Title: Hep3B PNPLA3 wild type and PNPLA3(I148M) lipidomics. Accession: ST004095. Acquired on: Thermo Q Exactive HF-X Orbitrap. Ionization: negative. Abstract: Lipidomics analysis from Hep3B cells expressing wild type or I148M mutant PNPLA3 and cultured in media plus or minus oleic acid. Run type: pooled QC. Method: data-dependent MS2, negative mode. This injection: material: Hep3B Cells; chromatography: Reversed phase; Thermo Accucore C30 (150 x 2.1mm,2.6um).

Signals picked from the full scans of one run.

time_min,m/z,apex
21.88,675.7023,3.1e4
21.88,513.4336,3.1e4
21.88,526.4734,3.0e4
21.88,731.7652,2.8e4
21.88,601.5231,2.6e4
21.88,685.6175,2.5e4
21.88,815.8596,2.2e4
21.88,845.8694,2.1e4
21.88,693.6541,2.1e4
21.88,683.6022,2.1e4
21.88,493.4623,2.0e4
21.88,625.5591,1.9e4
21.88,696.6951,1.7e4
21.88,829.8756,1.6e4
21.88,539.5299,1.6e4
21.88,699.5986,1.6e4
21.88,540.5085,1.6e4
21.88,479.4466,1.5e4
21.88,658.5885,1.5e4
21.88,802.8473,1.5e4
21.89,483.4416,5.2e4
21.89,804.5760,4.9e4
21.89,611.5432,3.4e4
21.89,580.5756,3.0e4
21.89,515.4679,2.5e4
21.89,465.4309,2.0e4
21.89,758.6498,2.0e4
21.89,497.4575,2.0e4
21.89,603.4667,1.7e4
21.89,678.6851,3.7e4
21.89,650.6541,3.4e4
21.89,639.5746,2.9e4
21.89,302.8330,2.3e4
21.89,571.4762,2.2e4
21.89,689.6837,2.0e4
21.89,471.3871,1.9e4
21.89,553.5224,1.8e4
21.89,511.4543,1.6e4
21.89,507.4779,1.5e4
21.89,456.4136,1.5e4
21.89,647.5097,1.5e4
21.89,703.6998,1.5e4
21.90,468.4500,5.5e4
21.90,720.7322,3.9e4
21.90,803.8224,2.6e4
21.90,723.7234,2.5e4
21.90,873.9007,1.9e4
21.90,843.8922,1.7e4
21.90,309.0786,1.4e4
21.91,553.5015,6.5e4
21.91,525.4703,6.4e4
21.91,713.6189,5.6e4
21.91,426.4034,3.7e4
21.91,727.5992,3.4e4
21.91,629.5542,2.8e4
21.91,575.4345,2.6e4
21.91,1007.8966,2.5e4
21.91,543.4993,2.3e4
21.91,713.6504,1.8e4
21.91,239.0921,1.6e4
21.91,773.8125,2.7e4
21.91,847.8478,2.0e4
21.91,619.4787,2.0e4
21.91,412.3876,2.0e4
21.91,599.5075,2.0e4
21.92,1013.8754,1.1e5
21.93,285.0651,1.6e4
21.96,988.8629,1.6e4
21.97,298.9570,2.3e4
21.98,329.0325,3.1e4
21.98,259.0009,1.4e4
21.98,214.6218,2.2e4
21.98,987.8592,2.0e4
22.01,214.6168,2.8e4
22.01,481.3321,1.7e4
22.03,302.8325,1.7e4
22.04,368.9613,4.1e4
22.04,504.9363,2.3e4
22.05,214.6147,1.6e4
22.05,206.9419,1.4e4
22.06,385.9385,1.5e4
22.06,214.6221,2.6e4
22.07,214.6192,1.7e4
22.09,520.9098,1.3e5
22.10,280.9665,2.4e4
22.11,262.9759,1.5e4
22.12,211.0969,3.0e4
22.13,214.6220,1.9e4
22.13,656.8849,1.5e4
22.13,611.5633,3.1e4
22.15,302.8276,1.4e4
22.16,695.6555,1.6e4
22.16,326.9721,1.8e4
22.16,612.5650,1.7e4
22.16,239.9898,1.6e4
22.18,735.5819,3.3e4
22.18,214.6172,2.6e4
22.18,798.6060,2.4e4
22.18,367.9064,1.9e4
22.18,859.5873,2.1e4
